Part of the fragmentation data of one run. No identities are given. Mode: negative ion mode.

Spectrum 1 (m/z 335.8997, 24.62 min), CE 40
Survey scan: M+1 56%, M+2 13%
130.916 [59]
189.788 [63]
202.964 [64]
212.112 [63]
215.179 [96]
215.200 [999]
227.811 [64]
228.974 [80]
311.085 [60]

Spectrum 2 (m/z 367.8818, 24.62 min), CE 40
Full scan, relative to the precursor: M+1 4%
58.944 [655]
94.020 [695]
226.267 [999]
334.897 [787]

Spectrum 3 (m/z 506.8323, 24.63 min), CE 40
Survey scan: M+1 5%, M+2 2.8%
56.995 [188]
188.938 [143]
271.195 [57]
400.867 [641]
442.047 [66]
506.832 [999]

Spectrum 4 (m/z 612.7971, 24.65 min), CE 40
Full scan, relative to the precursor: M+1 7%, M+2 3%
54.927 [180]
133.889 [305]
188.939 [250]
612.799 [999]

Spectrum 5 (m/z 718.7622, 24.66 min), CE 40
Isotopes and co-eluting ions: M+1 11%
216.139 [999]
226.268 [129]
461.782 [127]
508.231 [101]

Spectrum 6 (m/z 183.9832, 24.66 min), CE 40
51.118 [347]
60.008 [999]
69.836 [459]
69.968 [350]
72.968 [336]
83.773 [354]
96.599 [379]
104.785 [310]
150.610 [350]

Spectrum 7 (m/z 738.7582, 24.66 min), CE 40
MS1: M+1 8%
55.083 [455]
180.078 [546]
231.246 [584]
549.309 [628]
628.553 [684]
710.030 [999]
720.912 [501]

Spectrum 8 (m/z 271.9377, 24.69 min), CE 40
89.051 [57]
215.205 [999]
221.193 [74]
259.312 [71]
263.265 [68]

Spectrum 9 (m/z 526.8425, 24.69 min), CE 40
64.540 [756]
69.836 [985]
115.267 [851]
115.441 [801]
133.958 [944]
173.253 [885]
271.188 [825]
279.357 [999]

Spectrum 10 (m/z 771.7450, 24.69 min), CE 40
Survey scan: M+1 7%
141.097 [820]
186.879 [829]
186.993 [999]
279.342 [860]
536.877 [854]

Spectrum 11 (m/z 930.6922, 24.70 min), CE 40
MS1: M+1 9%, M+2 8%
102.050 [546]
155.117 [477]
187.009 [427]
279.346 [450]
712.250 [999]
732.584 [450]
905.041 [511]

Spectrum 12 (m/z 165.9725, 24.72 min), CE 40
60.008 [999]
80.063 [134]
82.915 [146]
109.889 [127]
133.884 [160]

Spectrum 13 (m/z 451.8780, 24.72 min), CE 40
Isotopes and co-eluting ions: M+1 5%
60.673 [728]
65.301 [771]
67.190 [705]
99.570 [762]
101.643 [842]
111.885 [767]
133.883 [917]
152.452 [739]
187.001 [999]

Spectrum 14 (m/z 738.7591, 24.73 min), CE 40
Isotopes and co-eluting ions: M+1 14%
84.019 [144]
174.046 [136]
186.993 [164]
215.032 [999]
215.059 [935]
247.195 [123]
628.546 [154]

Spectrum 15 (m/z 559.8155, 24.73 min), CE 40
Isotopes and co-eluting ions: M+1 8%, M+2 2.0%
78.023 [205]
186.995 [245]
447.805 [225]
528.837 [227]
539.062 [228]
559.817 [999]

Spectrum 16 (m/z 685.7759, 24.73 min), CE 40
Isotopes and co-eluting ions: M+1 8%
56.572 [835]
56.591 [903]
68.632 [853]
71.751 [917]
116.610 [846]
149.770 [999]
166.777 [940]
181.501 [955]
358.439 [948]
650.376 [963]

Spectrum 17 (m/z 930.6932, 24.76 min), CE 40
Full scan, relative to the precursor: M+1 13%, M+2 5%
106.010 [576]
116.042 [619]
133.893 [680]
226.272 [628]
858.622 [731]
905.061 [999]

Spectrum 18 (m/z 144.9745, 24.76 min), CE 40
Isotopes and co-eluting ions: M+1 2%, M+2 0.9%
56.491 [662]
79.163 [676]
88.389 [999]
112.166 [734]

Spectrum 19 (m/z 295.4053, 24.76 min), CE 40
187.003 [91]
214.955 [999]
214.981 [278]
226.269 [137]

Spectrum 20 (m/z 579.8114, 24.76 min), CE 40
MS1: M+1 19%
50.403 [175]
51.309 [204]
61.613 [189]
69.837 [169]
98.023 [159]
100.565 [202]
102.548 [186]
143.383 [166]
157.132 [215]
218.511 [999]
579.811 [443]

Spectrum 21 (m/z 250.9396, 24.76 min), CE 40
58.895 [275]
59.360 [289]
68.607 [288]
71.759 [301]
77.276 [354]
78.449 [309]
186.999 [496]
209.568 [309]
218.478 [694]
218.504 [999]

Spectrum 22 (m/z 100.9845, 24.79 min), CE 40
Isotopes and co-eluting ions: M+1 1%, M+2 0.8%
56.995 [999]
58.978 [123]
59.039 [117]
60.992 [560]

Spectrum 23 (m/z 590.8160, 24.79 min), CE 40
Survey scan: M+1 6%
72.064 [106]
133.897 [114]
157.132 [138]
203.024 [92]
216.062 [999]

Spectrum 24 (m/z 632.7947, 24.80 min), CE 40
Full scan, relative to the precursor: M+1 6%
57.994 [332]
63.076 [347]
197.899 [388]
219.035 [921]
219.061 [999]
226.264 [406]
279.340 [423]
449.027 [402]
461.795 [437]

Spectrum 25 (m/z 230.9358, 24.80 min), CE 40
56.994 [325]
72.974 [240]
97.059 [261]
161.974 [250]
190.942 [590]
208.954 [400]
219.044 [999]

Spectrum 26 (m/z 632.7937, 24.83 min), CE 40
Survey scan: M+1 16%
50.863 [587]
54.442 [551]
54.485 [539]
55.766 [781]
62.678 [688]
88.753 [579]
113.884 [627]
157.129 [807]
353.539 [999]
461.763 [754]

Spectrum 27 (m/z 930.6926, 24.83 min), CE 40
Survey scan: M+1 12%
186.996 [604]
250.222 [607]
313.292 [626]
461.796 [840]
546.440 [624]
595.299 [762]
711.963 [828]
712.089 [999]
777.631 [707]

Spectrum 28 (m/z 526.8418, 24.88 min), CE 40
190.805 [65]
212.765 [73]
215.204 [999]
226.270 [77]
461.764 [82]
474.226 [70]

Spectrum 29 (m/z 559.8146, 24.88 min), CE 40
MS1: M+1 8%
51.004 [80]
51.042 [63]
215.059 [999]
551.358 [96]

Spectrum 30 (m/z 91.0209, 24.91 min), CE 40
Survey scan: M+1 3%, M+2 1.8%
55.910 [96]
59.966 [190]
74.990 [999]
75.961 [166]

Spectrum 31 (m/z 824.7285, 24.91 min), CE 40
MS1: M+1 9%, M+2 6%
177.183 [919]
186.999 [999]
230.027 [795]
786.086 [978]

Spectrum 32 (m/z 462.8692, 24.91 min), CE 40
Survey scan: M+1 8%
69.814 [83]
74.190 [107]
81.527 [96]
91.088 [83]
91.752 [101]
105.178 [106]
136.184 [78]
215.612 [999]
303.643 [194]

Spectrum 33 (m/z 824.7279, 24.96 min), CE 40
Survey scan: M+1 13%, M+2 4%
123.933 [592]
227.948 [539]
420.285 [644]
710.330 [580]
710.449 [999]

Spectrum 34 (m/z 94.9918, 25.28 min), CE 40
76.969 [999]
94.992 [299]

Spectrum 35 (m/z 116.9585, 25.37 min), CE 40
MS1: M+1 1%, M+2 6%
54.163 [292]
60.992 [999]
113.879 [330]

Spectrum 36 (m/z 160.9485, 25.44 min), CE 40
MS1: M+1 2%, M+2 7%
60.992 [999]
72.969 [384]
105.081 [177]
133.875 [206]

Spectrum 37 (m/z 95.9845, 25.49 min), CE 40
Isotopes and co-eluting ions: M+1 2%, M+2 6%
51.994 [495]
53.033 [582]
59.954 [464]
77.968 [999]

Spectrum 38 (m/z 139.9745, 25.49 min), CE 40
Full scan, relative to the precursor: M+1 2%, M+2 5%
53.920 [782]
57.403 [805]
67.395 [869]
77.706 [999]
94.665 [844]
106.122 [972]
114.566 [843]

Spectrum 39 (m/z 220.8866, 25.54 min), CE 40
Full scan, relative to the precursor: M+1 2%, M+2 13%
56.995 [658]
59.984 [639]
123.901 [254]
133.889 [326]
179.146 [247]
187.007 [507]
219.247 [560]
219.272 [999]
220.886 [802]

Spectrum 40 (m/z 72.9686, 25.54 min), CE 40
51.308 [875]
61.943 [999]
63.857 [723]
66.760 [796]

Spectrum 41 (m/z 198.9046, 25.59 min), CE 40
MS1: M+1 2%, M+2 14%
57.080 [294]
60.992 [999]
69.099 [281]
84.875 [297]
86.975 [332]
165.813 [303]
165.865 [312]

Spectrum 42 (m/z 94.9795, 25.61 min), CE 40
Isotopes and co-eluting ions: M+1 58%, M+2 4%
76.969 [999]
94.980 [415]

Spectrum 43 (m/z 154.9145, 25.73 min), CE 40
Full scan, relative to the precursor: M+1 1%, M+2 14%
51.793 [804]
61.607 [761]
64.337 [863]
65.691 [746]
72.969 [999]
115.441 [851]

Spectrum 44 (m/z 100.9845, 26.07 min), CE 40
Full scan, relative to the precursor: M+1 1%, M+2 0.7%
50.651 [683]
53.673 [709]
56.995 [986]
67.432 [819]
75.502 [757]
96.432 [999]

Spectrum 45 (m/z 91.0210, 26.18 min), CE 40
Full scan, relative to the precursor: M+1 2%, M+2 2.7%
59.966 [173]
74.990 [999]
75.961 [145]
91.021 [75]

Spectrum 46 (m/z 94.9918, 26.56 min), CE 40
76.969 [999]
94.992 [314]

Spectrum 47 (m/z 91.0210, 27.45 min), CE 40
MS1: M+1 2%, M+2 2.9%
59.966 [159]
66.025 [61]
68.049 [56]
74.990 [999]
75.961 [144]
91.021 [142]

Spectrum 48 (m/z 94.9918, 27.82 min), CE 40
76.969 [999]
94.992 [325]

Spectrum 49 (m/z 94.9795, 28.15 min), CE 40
58.971 [33]
76.969 [999]
94.980 [498]

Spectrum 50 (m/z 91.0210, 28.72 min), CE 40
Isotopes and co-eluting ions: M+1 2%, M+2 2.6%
59.966 [183]
74.990 [999]
75.961 [143]
91.021 [158]

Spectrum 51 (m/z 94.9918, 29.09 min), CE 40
58.971 [36]
76.969 [999]
94.992 [396]

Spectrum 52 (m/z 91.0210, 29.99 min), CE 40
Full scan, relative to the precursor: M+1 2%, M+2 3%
59.966 [126]
68.955 [71]
74.990 [999]
75.961 [182]
91.021 [136]

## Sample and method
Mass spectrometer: Thermo Q Exactive Orbitrap
Sample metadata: run type: medium control; material: DMEM with 10% fetal bovine serum; chromatography: HILIC; SeQuant ZIC-pHILIC 5um polymer, 150x2.1mm; group: +DON
Project: Identifying a tryptophan derivative in hydrogen peroxide-treated cell culture medium
